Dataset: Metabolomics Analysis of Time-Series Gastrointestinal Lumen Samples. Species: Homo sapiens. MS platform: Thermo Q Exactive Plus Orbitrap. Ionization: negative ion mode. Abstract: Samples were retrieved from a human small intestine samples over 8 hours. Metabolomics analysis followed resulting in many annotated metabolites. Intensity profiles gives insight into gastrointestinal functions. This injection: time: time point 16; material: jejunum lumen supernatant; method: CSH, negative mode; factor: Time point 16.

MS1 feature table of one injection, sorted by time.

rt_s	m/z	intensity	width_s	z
34	709.2725	3.5e5	2	-
34	633.2912	3.2e5	2	-
34	635.2861	2.6e5	2	-
34	133.8268	2.2e5	2	-
34	236.9149	1.9e5	3	-
34	275.1640	1.9e5	2	-
34	713.2649	1.9e5	2	-
34	415.0323	8.9e4	9	-
35	157.1216	9.2e5	3	-
35	311.2213	5.3e5	2	1
35	234.9192	5.0e5	12	-
35	335.2212	4.1e5	6	1
35	169.1217	3.8e5	3	-
35	365.2167	2.9e5	2	-
35	487.2904	2.9e5	2	-
35	411.2399	2.4e5	2	-
35	521.2918	2.2e5	2	-
35	527.3569	1.5e5	2	-
35	357.2536	1.4e5	2	-
35	493.3154	1.2e5	3	-
35	558.3178	5.1e5	1	-
35	582.3624	4.3e5	1	-
35	212.1345	3.6e5	2	-
35	359.1827	2.7e5	2	-
35	497.2924	2.5e5	3	-
35	445.1846	2.4e5	2	-
35	418.9111	9.2e4	3	-
36	474.2603	3.7e5	1	-
36	241.1794	1.9e5	2	-
36	539.3019	3.4e5	2	-
36	212.0957	1.8e5	25	-
36	132.8661	1.4e5	3	-
36	116.9707	1.0e5	6	-
37	309.2057	2.4e5	3	-
37	629.3664	2.0e5	2	-
37	309.1516	2.0e5	4	-
37	365.1775	1.6e5	1	-
37	669.3753	1.5e5	4	-
37	633.3986	1.3e5	2	-
37	555.3331	1.1e5	4	-
